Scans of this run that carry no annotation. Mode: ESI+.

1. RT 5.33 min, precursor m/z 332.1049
105.0338 (0.71)
106.0354 (0.05)
149.0597 (1.00)
150.0614 (0.10)

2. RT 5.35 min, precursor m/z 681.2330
337.1034 (0.68)
338.1090 (0.10)
365.1360 (1.00)
366.1389 (0.24)
367.1145 (0.18)

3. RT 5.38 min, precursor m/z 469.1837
164.0604 (0.08)
202.1272 (0.08)
215.0168 (0.11)
226.9500 (0.09)
233.0774 (0.40)
244.1364 (0.08)
259.0954 (0.14)
261.1091 (1.00)
262.1091 (0.12)
262.1380 (0.07)
317.1673 (0.08)
337.1070 (0.08)
353.0863 (0.08)
453.1477 (0.07)

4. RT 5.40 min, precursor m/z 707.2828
95.0489 (0.07)
108.0544 (0.05)
128.0633 (0.06)
149.0986 (0.08)
164.1151 (0.05)
175.1096 (0.06)
192.1241 (0.05)
217.1259 (0.06)
289.1333 (0.05)
365.1342 (1.00)
365.2043 (0.06)
366.1419 (0.36)
367.1268 (0.12)
389.2186 (0.07)

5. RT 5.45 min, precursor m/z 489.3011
124.0429 (0.06)
155.0684 (0.06)
169.0882 (0.06)
177.1379 (0.06)
207.1021 (0.09)
233.0717 (0.11)
261.1122 (0.14)
265.1392 (0.07)
277.1768 (0.21)
278.1756 (0.07)
279.1577 (0.08)
407.0738 (0.07)
429.2770 (0.06)
489.3015 (1.00)

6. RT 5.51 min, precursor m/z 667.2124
337.1035 (0.45)
338.1068 (0.09)
353.0979 (1.00)
354.1020 (0.14)
549.2300 (0.04)
609.2523 (0.10)

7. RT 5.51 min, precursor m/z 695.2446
337.1042 (0.06)
353.0987 (0.81)
354.1022 (0.15)
355.1004 (0.03)
365.1348 (1.00)
366.1381 (0.22)
367.1444 (0.05)

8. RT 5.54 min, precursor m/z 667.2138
227.1432 (0.05)
337.1038 (0.46)
338.1038 (0.09)
353.0982 (1.00)
354.1017 (0.18)
355.1045 (0.04)
549.2267 (0.04)
609.2519 (0.09)

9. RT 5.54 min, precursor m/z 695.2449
337.1031 (0.06)
353.0982 (0.89)
354.1024 (0.20)
355.1034 (0.04)
365.1350 (1.00)
366.1382 (0.19)
367.1411 (0.04)

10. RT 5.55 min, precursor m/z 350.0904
105.0315 (0.15)
105.0535 (0.03)
121.0291 (0.73)
122.0306 (0.05)
149.0595 (0.98)
150.0627 (0.12)
165.0532 (1.00)
166.0589 (0.15)
185.1356 (0.04)
277.1733 (0.04)
284.1210 (0.03)
291.1584 (0.06)
333.1594 (0.03)
333.2118 (0.04)

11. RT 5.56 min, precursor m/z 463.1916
105.0329 (0.06)
110.1096 (0.06)
156.1378 (0.06)
165.0861 (0.05)
172.1415 (0.05)
191.0655 (0.06)
207.0425 (0.06)
212.9245 (0.06)
233.0762 (0.09)
263.0707 (0.07)
291.0217 (0.06)
341.1569 (0.06)
382.8436 (0.05)
463.1935 (1.00)

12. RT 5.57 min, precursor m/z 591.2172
127.0798 (0.04)
185.0823 (0.04)
227.1473 (0.04)
233.0778 (0.05)
261.1143 (0.25)
262.1048 (0.04)
265.1777 (0.04)
275.1642 (0.04)
277.1742 (0.07)
337.0959 (0.06)
353.0988 (1.00)
354.1026 (0.19)
365.1295 (0.08)
381.1360 (0.09)

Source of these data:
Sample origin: Homo sapiens
Mass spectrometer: maXis
Study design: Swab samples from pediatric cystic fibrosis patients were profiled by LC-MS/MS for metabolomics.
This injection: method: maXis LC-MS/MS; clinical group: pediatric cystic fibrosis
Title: Pediatric CF samples
